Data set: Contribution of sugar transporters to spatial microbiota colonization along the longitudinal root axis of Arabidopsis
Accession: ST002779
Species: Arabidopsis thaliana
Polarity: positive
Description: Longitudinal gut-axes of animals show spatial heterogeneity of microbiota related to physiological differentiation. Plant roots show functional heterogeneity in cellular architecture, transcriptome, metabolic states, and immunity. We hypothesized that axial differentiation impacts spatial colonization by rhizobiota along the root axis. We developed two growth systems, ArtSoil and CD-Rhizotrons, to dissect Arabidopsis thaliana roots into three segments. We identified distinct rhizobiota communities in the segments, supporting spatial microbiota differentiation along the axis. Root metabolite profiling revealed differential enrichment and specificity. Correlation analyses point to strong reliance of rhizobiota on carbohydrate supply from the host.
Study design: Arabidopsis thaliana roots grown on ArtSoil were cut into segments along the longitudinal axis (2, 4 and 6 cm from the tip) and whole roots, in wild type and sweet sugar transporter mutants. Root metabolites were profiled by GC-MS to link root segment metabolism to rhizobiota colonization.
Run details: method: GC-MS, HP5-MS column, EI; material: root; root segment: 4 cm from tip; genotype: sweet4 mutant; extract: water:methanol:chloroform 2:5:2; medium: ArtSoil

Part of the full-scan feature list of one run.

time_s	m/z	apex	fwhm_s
1198	489.1	2.8e3	2
1198	577.2	2.3e3	1
1198	280.1	2.2e3	2
1198	467.2	2.0e3	2
1198	405.1	1.6e3	2
1198	490.0	1.6e3	2
1198	290.0	1.6e3	2
1198	310.9	1.4e3	2
1198	289.1	4.0e3	2
1198	270.1	2.6e3	3
1198	459.0	2.0e3	2
1198	535.0	1.9e3	2
1198	353.0	1.6e3	2
1199	197.0	4.4e3	2
1201	159.0	2.2e3	2
1201	82.0	1.5e3	2
1201	123.0	1.4e3	2
1201	185.0	1.3e3	2
1201	201.1	5.5e3	2
1201	313.2	4.5e3	1
1201	329.2	3.6e3	2
1201	71.1	3.6e3	2
1201	111.1	3.5e3	2
1201	97.0	3.0e3	2
1201	83.1	2.8e3	2
1201	95.0	2.6e3	2
1201	98.0	2.3e3	2
1201	109.0	2.0e3	2
1201	70.0	1.9e3	2
1201	112.0	1.7e3	2
1201	297.1	1.6e3	2
1201	202.1	1.4e3	2
1201	213.1	3.5e3	2
1201	247.1	2.5e3	2
1201	139.1	1.7e3	2
1201	84.0	1.5e3	2
1206	70.0	2.6e3	2
1206	169.1	3.0e3	2
1206	98.0	2.8e3	2
1206	172.0	2.3e3	2
